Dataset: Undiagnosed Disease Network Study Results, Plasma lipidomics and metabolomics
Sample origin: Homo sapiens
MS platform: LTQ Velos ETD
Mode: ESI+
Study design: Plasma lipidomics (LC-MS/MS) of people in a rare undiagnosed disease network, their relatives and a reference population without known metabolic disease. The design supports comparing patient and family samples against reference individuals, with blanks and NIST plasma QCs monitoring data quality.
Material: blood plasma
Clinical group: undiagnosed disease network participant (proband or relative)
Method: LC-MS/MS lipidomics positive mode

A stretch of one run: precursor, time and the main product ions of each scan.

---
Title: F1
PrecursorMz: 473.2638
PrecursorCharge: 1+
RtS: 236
mz: [198.9848, 231.1727, 248.7692, 263.1964, 279.0195, 313.1915, 341.2018, 343.3188, 345.1898, 353.2440, 357.2565, 359.2489, 371.2126, 377.2715, 385.2613, 389.1957, 413.2777, 415.1305, 417.2024, 419.4008, 427.3347, 429.2155, 431.8259, 436.6810, 437.3625, 454.3367, 455.2739, 456.2184]
abundance: [50, 72, 41, 49, 49, 49, 88, 45, 72, 65, 40, 47, 131, 155, 51, 53, 129, 45, 79, 52, 86, 63, 95, 47, 581, 82, 999, 72]

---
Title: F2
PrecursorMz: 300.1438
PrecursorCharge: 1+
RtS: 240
mz: [197.2001, 223.0831, 226.1617, 282.1306, 283.1853]
abundance: [48, 59, 51, 192, 999]

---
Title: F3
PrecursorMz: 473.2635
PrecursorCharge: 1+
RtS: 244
mz: [156.0640, 222.0891, 269.1954, 302.1951, 303.3377, 323.0238, 329.2363, 341.1928, 343.1725, 347.0440, 357.0901, 359.2831, 371.2618, 397.1810, 399.2083, 409.2293, 413.2598, 415.0327, 417.3073, 421.2383, 427.2898, 434.8960, 436.7205, 437.3936, 454.2613, 455.2303, 456.4005, 461.8616]
abundance: [46, 67, 60, 62, 56, 42, 55, 92, 45, 41, 165, 74, 394, 61, 77, 52, 101, 169, 132, 62, 111, 45, 118, 332, 121, 999, 46, 66]

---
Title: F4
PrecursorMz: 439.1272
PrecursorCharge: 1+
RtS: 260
mz: [195.0043, 283.1028, 313.1176, 383.0195]
abundance: [562, 77, 999, 332]

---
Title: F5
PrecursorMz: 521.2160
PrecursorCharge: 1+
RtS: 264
mz: [189.1678, 264.2175, 277.1845, 279.2701, 295.1129, 311.1185, 345.2737, 346.3351, 347.3061, 355.1133, 365.0317, 391.0017, 393.1432, 414.1388, 415.3908, 423.1160, 445.3693, 457.1862, 459.4967, 461.1826, 477.2121, 483.2411, 485.3571, 489.1895, 502.3548, 503.3405, 504.2838, 512.0317]
abundance: [43, 104, 72, 133, 46, 108, 50, 68, 282, 52, 41, 72, 75, 82, 47, 45, 47, 79, 49, 43, 60, 47, 82, 90, 618, 999, 226, 120]

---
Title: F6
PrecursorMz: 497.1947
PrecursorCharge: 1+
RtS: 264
mz: [127.0153, 165.0310, 179.0470, 181.0260, 182.0292, 183.0305, 195.0416, 196.0448, 197.0459, 209.0572, 245.0935, 283.1090, 284.1127, 285.1146, 313.1197, 314.1232, 315.1251, 369.1824, 370.1855, 371.1880, 385.0718, 439.1280, 440.1315, 441.1331, 497.1965]
abundance: [103, 85, 71, 221, 88, 56, 600, 280, 202, 49, 44, 80, 79, 54, 165, 283, 193, 187, 528, 513, 48, 139, 753, 999, 861]

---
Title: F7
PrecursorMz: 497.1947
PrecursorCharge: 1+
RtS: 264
mz: [370.1060, 371.1026, 439.1810, 440.0802, 441.0142]
abundance: [109, 51, 231, 999, 599]

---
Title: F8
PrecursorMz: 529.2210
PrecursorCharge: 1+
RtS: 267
mz: [127.0153, 128.0187, 129.0195, 179.0466, 189.0308, 190.0342, 191.0354, 197.0570, 198.0601, 199.0611, 227.0677, 228.0710, 229.0723, 241.0622, 242.0659, 243.0672, 245.0933, 246.0970, 247.0986, 401.2091, 402.2109, 403.2139, 529.2282]
abundance: [689, 99, 178, 89, 149, 98, 48, 134, 63, 52, 631, 412, 430, 120, 116, 98, 298, 228, 192, 235, 142, 999, 41]

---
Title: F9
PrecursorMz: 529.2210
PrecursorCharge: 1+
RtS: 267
mz: [126.9458, 227.0525, 228.0454, 229.0731, 401.2021, 402.2332, 403.2058, 473.2125]
abundance: [58, 317, 200, 187, 273, 390, 999, 67]

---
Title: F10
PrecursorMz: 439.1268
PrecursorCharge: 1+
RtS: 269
mz: [164.9728, 195.0105, 283.0586, 313.1248, 383.0624]
abundance: [49, 999, 87, 964, 413]

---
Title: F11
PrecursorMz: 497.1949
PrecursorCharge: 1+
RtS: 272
mz: [127.0155, 165.0311, 179.0468, 181.0260, 182.0292, 183.0304, 195.0416, 196.0448, 197.0462, 283.1084, 284.1126, 285.1146, 313.1197, 314.1232, 315.1254, 369.1826, 370.1857, 371.1882, 385.0710, 439.1277, 440.1315, 441.1331, 497.1965]
abundance: [96, 65, 63, 200, 78, 48, 574, 261, 231, 62, 96, 51, 161, 249, 200, 168, 440, 493, 48, 117, 665, 999, 860]

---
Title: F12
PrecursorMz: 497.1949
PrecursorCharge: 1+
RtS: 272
mz: [370.1288, 371.1234, 439.1274, 440.0948, 441.0275]
abundance: [109, 56, 232, 999, 735]

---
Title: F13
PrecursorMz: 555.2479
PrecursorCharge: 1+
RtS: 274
mz: [495.1543, 496.1554, 497.1810]
abundance: [299, 969, 999]

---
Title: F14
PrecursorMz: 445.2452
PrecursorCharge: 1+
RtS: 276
mz: [203.2617, 244.1438, 257.2679, 274.2166, 284.9870, 329.3000, 341.0443, 399.4057, 409.3459, 410.0898, 413.2865, 426.6629, 427.5206, 428.3465, 429.0923, 436.8288, 439.4365]
abundance: [45, 81, 46, 44, 42, 54, 55, 197, 371, 62, 45, 117, 999, 130, 652, 129, 48]

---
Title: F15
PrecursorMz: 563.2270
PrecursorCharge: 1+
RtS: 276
mz: [195.0416, 313.1200, 369.1821, 439.1278, 495.1902, 503.2726, 504.2765]
abundance: [212, 71, 223, 594, 999, 64, 58]

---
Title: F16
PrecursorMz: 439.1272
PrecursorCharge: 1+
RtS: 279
mz: [165.0236, 195.0169, 313.1616, 383.0853]
abundance: [46, 999, 305, 327]

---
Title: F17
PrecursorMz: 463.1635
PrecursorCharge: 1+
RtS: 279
mz: [274.9912, 350.9927, 407.0458, 445.2479]
abundance: [138, 63, 999, 44]

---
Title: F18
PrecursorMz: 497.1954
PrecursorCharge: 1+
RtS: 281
mz: [165.0312, 181.0259, 195.0417, 196.0450, 197.0462, 245.0932, 246.0963, 315.1259, 369.1826, 370.1846, 371.1884, 385.0709, 440.1316, 441.1333, 497.1965]
abundance: [115, 60, 920, 487, 488, 46, 45, 73, 42, 63, 165, 43, 287, 999, 624]

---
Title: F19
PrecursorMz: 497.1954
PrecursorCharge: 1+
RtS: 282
mz: [194.9733, 439.0920, 440.0697, 441.0499]
abundance: [46, 122, 633, 999]

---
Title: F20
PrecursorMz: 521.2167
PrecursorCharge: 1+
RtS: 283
mz: [243.1213, 264.2028, 279.1581, 303.1630, 329.3961, 343.2118, 347.2404, 371.2275, 378.2760, 391.3226, 401.2531, 422.9626, 433.2965, 448.2897, 461.1158, 463.2646, 465.1191, 467.4267, 485.2430, 489.1544, 502.4053, 503.4395, 504.3060, 513.0323, 521.2124]
abundance: [53, 234, 169, 164, 69, 42, 636, 49, 40, 108, 68, 113, 134, 43, 92, 81, 44, 89, 211, 64, 802, 999, 326, 110, 146]

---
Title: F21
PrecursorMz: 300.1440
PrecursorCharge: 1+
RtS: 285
mz: [111.0532, 118.0669, 118.9094, 145.0944, 154.9027, 168.1217, 169.0131, 188.0775, 193.1548, 196.0440, 198.0613, 200.0239, 206.0938, 211.9952, 226.0688, 230.0981, 236.1054, 244.0226, 253.1374, 254.1540, 256.2383, 257.8835, 264.1098, 265.1994, 270.0721, 271.9639, 282.1212, 283.1412]
abundance: [59, 91, 214, 69, 99, 156, 113, 72, 123, 91, 71, 88, 58, 162, 128, 223, 82, 64, 80, 298, 74, 200, 104, 162, 257, 112, 999, 961]

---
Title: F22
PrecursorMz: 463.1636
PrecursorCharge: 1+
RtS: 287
mz: [245.0880, 253.0272, 275.0031, 350.9539, 407.0335, 445.2243]
abundance: [46, 59, 252, 110, 999, 48]

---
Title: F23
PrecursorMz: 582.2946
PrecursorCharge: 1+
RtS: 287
mz: [152.9117, 159.8786, 200.1915, 211.9990, 222.0158, 267.2823, 275.1062, 439.1273, 495.1867, 531.8678]
abundance: [190, 186, 202, 162, 278, 180, 219, 500, 999, 166]

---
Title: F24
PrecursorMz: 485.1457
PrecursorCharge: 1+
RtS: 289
mz: [233.2049, 302.2386, 387.1396, 425.2797, 440.4395, 449.2215, 453.2212, 466.4613, 467.3300, 468.3436, 476.8702]
abundance: [50, 54, 43, 58, 76, 55, 41, 153, 999, 531, 112]

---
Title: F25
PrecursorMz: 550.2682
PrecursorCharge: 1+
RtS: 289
mz: [115.0555, 154.9477, 164.9289, 184.8594, 214.9916, 308.8341, 362.0746, 430.7785, 464.7573, 524.0000, 545.5928]
abundance: [423, 438, 588, 415, 525, 434, 580, 935, 999, 401, 522]

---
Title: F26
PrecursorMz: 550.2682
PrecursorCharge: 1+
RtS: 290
mz: [285.2699, 335.7043, 364.8549, 397.1493, 417.1356, 452.2857, 460.2108, 463.2012, 464.3147, 465.2393, 482.1399, 486.9341, 488.4701, 489.8054, 490.9924, 492.3824, 493.2927, 501.3168, 506.5098, 507.6812, 508.5324, 509.2626, 514.0344, 515.1663, 531.5765, 532.3859, 533.2177, 541.4807]
abundance: [114, 94, 98, 91, 280, 158, 126, 211, 157, 359, 98, 236, 145, 203, 267, 227, 96, 163, 166, 113, 145, 91, 283, 124, 379, 999, 273, 399]

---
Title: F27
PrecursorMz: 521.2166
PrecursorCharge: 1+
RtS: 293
mz: [139.0728, 189.2041, 207.0787, 264.2329, 279.2623, 329.2572, 347.3017, 361.2530, 365.2062, 373.3289, 385.0957, 423.1000, 436.4667, 457.3214, 461.0814, 463.2045, 467.3965, 475.3408, 477.3130, 485.3260, 489.3267, 502.5621, 503.4234, 504.2777]
abundance: [46, 46, 76, 80, 187, 129, 916, 68, 83, 44, 49, 68, 42, 42, 81, 158, 124, 56, 53, 395, 47, 636, 999, 228]

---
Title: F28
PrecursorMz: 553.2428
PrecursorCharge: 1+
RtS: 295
mz: [492.9848, 495.1429, 534.5448, 535.3976]
abundance: [75, 999, 60, 146]

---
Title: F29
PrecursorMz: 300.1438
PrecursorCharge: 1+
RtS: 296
mz: [120.9589, 128.0561, 165.0869, 168.0184, 174.9995, 180.0933, 181.1342, 195.1822, 199.0971, 203.0786, 230.1250, 238.2755, 240.2302, 241.0896, 244.2224, 251.0055, 254.2572, 265.0140, 268.1772, 273.2467, 282.3065, 283.1248, 291.7858]
abundance: [90, 78, 59, 204, 43, 114, 206, 88, 109, 65, 56, 58, 335, 48, 337, 52, 58, 263, 83, 55, 999, 802, 313]

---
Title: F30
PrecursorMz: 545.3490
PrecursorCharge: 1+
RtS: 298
mz: [299.1854, 321.1355, 355.1715, 368.2060, 369.4016, 371.1791, 375.1311, 377.1981, 385.1257, 405.9019, 415.2190, 425.4353, 431.1154, 459.8999, 469.1864, 482.2100, 483.3477, 485.3234, 486.4112, 487.2859, 488.0688, 499.3576, 501.3481, 508.1209, 509.2783, 526.3563, 527.3205, 528.3948]
abundance: [77, 106, 111, 95, 107, 79, 99, 73, 128, 103, 160, 115, 78, 100, 104, 103, 94, 414, 90, 74, 151, 85, 124, 85, 176, 147, 999, 269]

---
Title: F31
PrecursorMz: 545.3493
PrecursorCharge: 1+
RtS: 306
mz: [258.2098, 269.2695, 297.2993, 301.3752, 317.1176, 323.1069, 371.1595, 399.2956, 415.1514, 417.3411, 418.2162, 423.4141, 425.3014, 429.2237, 443.2936, 446.9622, 457.5174, 460.0800, 460.9645, 471.1342, 473.4541, 485.0662, 486.0486, 506.8445, 509.3112, 513.4310, 527.2640, 528.2628]
abundance: [69, 71, 109, 60, 61, 93, 99, 65, 99, 76, 75, 151, 63, 153, 67, 106, 68, 76, 76, 58, 65, 724, 82, 76, 162, 94, 999, 257]

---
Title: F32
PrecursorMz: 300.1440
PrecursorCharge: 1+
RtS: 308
mz: [109.9525, 113.0674, 157.9366, 158.9907, 160.1899, 167.9894, 176.0813, 190.1484, 214.9760, 219.0196, 238.0725, 240.1313, 244.0636, 249.2670, 254.1153, 255.2026, 258.7085, 264.2151, 265.2104, 271.2829, 282.0611, 283.1006]
abundance: [55, 116, 43, 50, 44, 155, 238, 55, 72, 42, 62, 68, 185, 68, 413, 166, 61, 148, 50, 56, 615, 999]

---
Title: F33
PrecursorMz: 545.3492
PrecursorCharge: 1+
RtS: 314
mz: [184.0010, 245.1013, 297.0350, 357.1366, 391.2578, 397.3394, 402.4586, 415.3667, 419.3133, 424.0935, 430.8363, 437.1172, 445.2844, 451.1829, 455.1969, 457.2267, 471.4091, 481.8447, 484.9821, 485.9836, 487.2092, 489.2234, 503.2084, 509.5724, 513.4280, 527.3967, 528.4045, 545.3431]
abundance: [58, 182, 69, 52, 77, 90, 85, 52, 414, 75, 57, 68, 54, 182, 54, 121, 117, 80, 218, 61, 76, 189, 60, 63, 74, 999, 150, 376]

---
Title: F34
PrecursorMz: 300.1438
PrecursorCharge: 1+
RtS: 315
mz: [100.0702, 111.0309, 123.9712, 152.9272, 158.0269, 165.0245, 168.0475, 179.1647, 180.9350, 193.2180, 201.2560, 205.1651, 208.9037, 215.1010, 215.7552, 223.2592, 238.1134, 240.2061, 242.2487, 247.2570, 254.1877, 255.0890, 258.1046, 282.1957, 283.2530, 284.1873]
abundance: [61, 44, 45, 103, 141, 77, 90, 55, 76, 78, 158, 165, 99, 72, 56, 185, 106, 198, 56, 53, 257, 108, 136, 598, 999, 95]

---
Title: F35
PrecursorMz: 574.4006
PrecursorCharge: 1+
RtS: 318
mz: [184.0093, 277.1374, 317.1936, 338.1744, 339.2776, 371.0612, 417.3231, 444.2079, 456.1669, 458.3663, 477.0880, 487.2785, 488.5484, 489.2763, 490.0179, 511.3911, 514.3109, 515.2006, 516.0834, 517.1265, 520.3226, 537.4225, 538.2543, 539.3247, 555.3135, 556.3402, 557.1297, 565.6750]
abundance: [87, 124, 110, 71, 77, 64, 87, 88, 67, 134, 80, 98, 79, 178, 65, 118, 83, 143, 293, 86, 67, 111, 181, 255, 478, 999, 627, 126]

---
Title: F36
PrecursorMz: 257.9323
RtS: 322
mz: [137.0761, 154.1217, 161.1246, 169.0414, 173.1129, 182.1049, 195.0799, 198.1413, 199.1845, 212.2023, 213.0547, 215.1960, 216.0470, 216.8658, 222.7706, 229.0999, 235.0689, 239.2121, 240.2578, 241.1930]
abundance: [84, 73, 90, 65, 159, 62, 132, 100, 241, 273, 40, 76, 120, 59, 48, 170, 56, 666, 999, 686]

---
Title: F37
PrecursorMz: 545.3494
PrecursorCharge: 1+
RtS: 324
mz: [181.1284, 244.9314, 253.1150, 291.1718, 309.0357, 327.1296, 357.1495, 377.3808, 381.2713, 397.1771, 415.4342, 419.0895, 427.2939, 429.1646, 430.1311, 459.3004, 460.2530, 471.3693, 485.0505, 487.1100, 503.4247, 507.1347, 509.1736, 515.0142, 517.1196, 523.5480, 527.3195, 528.4446]
abundance: [113, 133, 99, 222, 78, 79, 89, 93, 121, 83, 96, 394, 86, 145, 109, 79, 128, 126, 323, 123, 164, 103, 162, 124, 92, 205, 999, 213]

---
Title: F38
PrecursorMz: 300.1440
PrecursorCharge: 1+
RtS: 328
mz: [114.1351, 135.0231, 152.0152, 156.1585, 163.1048, 164.9438, 168.1618, 199.1926, 207.0844, 212.2451, 216.1581, 223.2403, 238.1652, 239.7801, 246.1681, 253.1902, 254.1913, 257.1787, 258.2458, 260.0936, 264.1428, 265.1816, 282.3216, 283.2817]
abundance: [44, 94, 43, 83, 75, 159, 87, 115, 44, 98, 125, 41, 138, 159, 59, 163, 57, 83, 179, 83, 168, 86, 999, 543]

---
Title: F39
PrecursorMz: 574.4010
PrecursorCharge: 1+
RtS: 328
mz: [120.0273, 121.1009, 137.9177, 139.1116, 140.0235, 184.0729, 293.3357, 367.1390, 369.0755, 397.3375, 431.1187, 493.7463, 533.0611]
abundance: [457, 684, 468, 991, 481, 999, 524, 630, 623, 497, 519, 820, 831]

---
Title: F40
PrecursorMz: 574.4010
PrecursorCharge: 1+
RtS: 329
mz: [177.0154, 277.2690, 353.1870, 375.2165, 399.4360, 426.4162, 440.3675, 455.1900, 459.3597, 462.9932, 465.4553, 471.1378, 476.1620, 487.2735, 489.1142, 498.3536, 511.2972, 514.5569, 515.1893, 516.4635, 517.2372, 537.5201, 538.4316, 546.5501, 555.3823, 556.4619, 557.3355, 565.6361]
abundance: [73, 76, 78, 54, 81, 55, 94, 56, 54, 121, 69, 61, 126, 130, 141, 64, 74, 61, 88, 156, 91, 129, 181, 151, 443, 999, 886, 129]

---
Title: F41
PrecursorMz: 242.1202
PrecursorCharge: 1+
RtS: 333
mz: [71.0731, 88.0824, 139.0591, 142.1583, 147.1874, 156.9940, 168.1369, 169.1234, 182.1705, 182.9905, 184.0667, 185.2355, 205.1996, 208.0929, 210.0728, 214.2468, 225.1512, 226.1632]
abundance: [84, 164, 65, 242, 47, 106, 231, 99, 733, 372, 258, 182, 138, 55, 63, 60, 999, 100]

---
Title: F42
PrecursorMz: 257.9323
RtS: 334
mz: [117.0637, 124.1009, 137.8745, 172.8081, 183.1393, 187.1800, 197.0565, 211.2588, 212.2639, 213.2304, 221.2733, 221.9998, 227.9237, 240.2368, 241.2022]
abundance: [43, 89, 51, 84, 110, 49, 87, 50, 153, 154, 55, 225, 43, 719, 999]

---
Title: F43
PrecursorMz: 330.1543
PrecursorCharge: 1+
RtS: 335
mz: [144.9951, 165.0558, 185.9750, 207.0161, 253.0979, 256.1260, 267.2224, 268.1720, 269.2647, 270.1791, 271.1835, 272.1186, 297.1962, 312.2187, 313.0768]
abundance: [67, 68, 303, 999, 45, 43, 69, 485, 205, 61, 61, 66, 57, 213, 396]

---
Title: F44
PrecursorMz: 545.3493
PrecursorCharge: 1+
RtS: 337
mz: [209.1654, 239.0894, 255.2332, 311.2500, 353.9572, 355.1645, 364.3035, 365.2818, 385.3270, 391.3503, 423.7993, 425.2136, 430.9829, 446.2869, 454.4209, 457.8769, 460.1425, 471.4367, 481.2711, 485.1147, 487.4030, 489.1776, 508.2674, 509.5853, 526.5817, 527.3850, 531.2557, 536.8987]
abundance: [168, 157, 155, 152, 127, 248, 118, 196, 142, 360, 201, 137, 512, 381, 181, 239, 202, 315, 232, 644, 516, 121, 118, 320, 418, 999, 196, 168]

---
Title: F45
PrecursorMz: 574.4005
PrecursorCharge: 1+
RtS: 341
mz: [237.2417, 277.3217, 377.0543, 383.3639, 388.2674, 417.4191, 456.3896, 463.4517, 477.2376, 486.5274, 487.3619, 488.4987, 489.2514, 500.4455, 511.0168, 514.1889, 515.4070, 516.2949, 520.5200, 529.3933, 530.5650, 538.5395, 539.3889, 542.4676, 555.4484, 556.4612, 557.2956, 564.8368]
abundance: [77, 105, 77, 93, 86, 123, 103, 73, 105, 103, 117, 83, 195, 78, 130, 127, 94, 76, 103, 83, 92, 113, 142, 107, 769, 999, 380, 103]

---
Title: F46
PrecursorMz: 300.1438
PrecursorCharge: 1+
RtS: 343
mz: [107.0855, 113.9569, 140.1425, 143.9967, 147.0433, 168.0907, 187.1246, 188.0927, 199.0905, 199.8914, 212.1415, 224.2003, 237.0916, 240.2306, 242.0976, 254.2882, 258.0027, 263.2729, 264.0783, 265.2296, 268.1205, 272.2054, 282.1113, 283.1097]
abundance: [66, 175, 48, 76, 58, 179, 143, 47, 88, 58, 144, 142, 51, 268, 73, 78, 66, 74, 91, 153, 121, 102, 999, 804]

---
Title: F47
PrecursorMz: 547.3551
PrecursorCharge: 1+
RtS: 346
mz: [133.0864, 165.0897, 204.9484, 234.9093, 240.8313, 284.8698, 292.2354, 306.8516, 307.2393, 330.7857, 339.1847, 371.1617, 386.8168, 404.3646, 466.7797]
abundance: [191, 116, 119, 196, 105, 999, 122, 434, 109, 111, 109, 119, 337, 134, 184]

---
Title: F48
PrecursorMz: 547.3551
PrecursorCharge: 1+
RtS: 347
mz: [123.0674, 187.0222, 234.8555, 285.1132, 357.1781, 389.2224, 415.3861, 417.3673, 427.2670, 431.3303, 447.3289, 449.0161, 462.2608, 475.2290, 484.1479, 485.3807, 486.6826, 487.3552, 488.4214, 489.3736, 492.3013, 501.3097, 503.3209, 511.2895, 512.2968, 529.3143, 530.3442, 538.4451]
abundance: [71, 53, 49, 104, 71, 61, 80, 54, 71, 54, 65, 231, 58, 51, 83, 66, 123, 452, 156, 115, 61, 112, 67, 188, 112, 808, 999, 319]

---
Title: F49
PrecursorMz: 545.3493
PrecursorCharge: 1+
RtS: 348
mz: [146.9189, 184.0425, 185.0977, 207.0862, 209.1848, 217.1130, 227.1750, 308.0174, 327.3367, 339.2206, 343.1602, 355.2742, 357.0511, 415.2126, 433.3457, 445.2496, 451.6583, 460.9056, 473.4780, 483.0949, 485.1837, 486.2087, 487.2751, 508.2816, 509.2763, 517.4427, 527.4416, 528.4517]
abundance: [101, 159, 160, 94, 213, 96, 109, 109, 86, 66, 351, 114, 131, 376, 74, 123, 142, 194, 147, 68, 69, 64, 188, 83, 455, 71, 999, 169]

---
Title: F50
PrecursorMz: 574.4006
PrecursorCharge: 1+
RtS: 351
mz: [101.0876, 121.8746, 138.1477, 140.1243, 151.8186, 166.0398, 166.9257, 183.1237, 244.9614, 278.8642, 294.1859, 295.0095, 307.1344, 329.2047, 361.1884, 375.1624, 383.7479, 489.8748, 491.4020, 533.7876, 564.6880]
abundance: [567, 506, 664, 507, 485, 544, 575, 708, 592, 533, 543, 497, 570, 521, 528, 999, 543, 655, 544, 575, 588]

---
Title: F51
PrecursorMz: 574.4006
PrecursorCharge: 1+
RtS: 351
mz: [230.2400, 275.1493, 303.2883, 375.2667, 399.1814, 420.4496, 431.3412, 435.3154, 452.3894, 455.0956, 465.2457, 487.1785, 488.3198, 489.1650, 511.1539, 513.6161, 514.4820, 519.4551, 520.3768, 524.8137, 537.6373, 538.6655, 542.4526, 545.4286, 555.3163, 556.3282, 557.3561, 574.4026]
abundance: [84, 80, 96, 80, 91, 106, 108, 97, 204, 165, 110, 238, 165, 178, 228, 124, 86, 109, 254, 106, 123, 357, 96, 91, 322, 999, 639, 814]
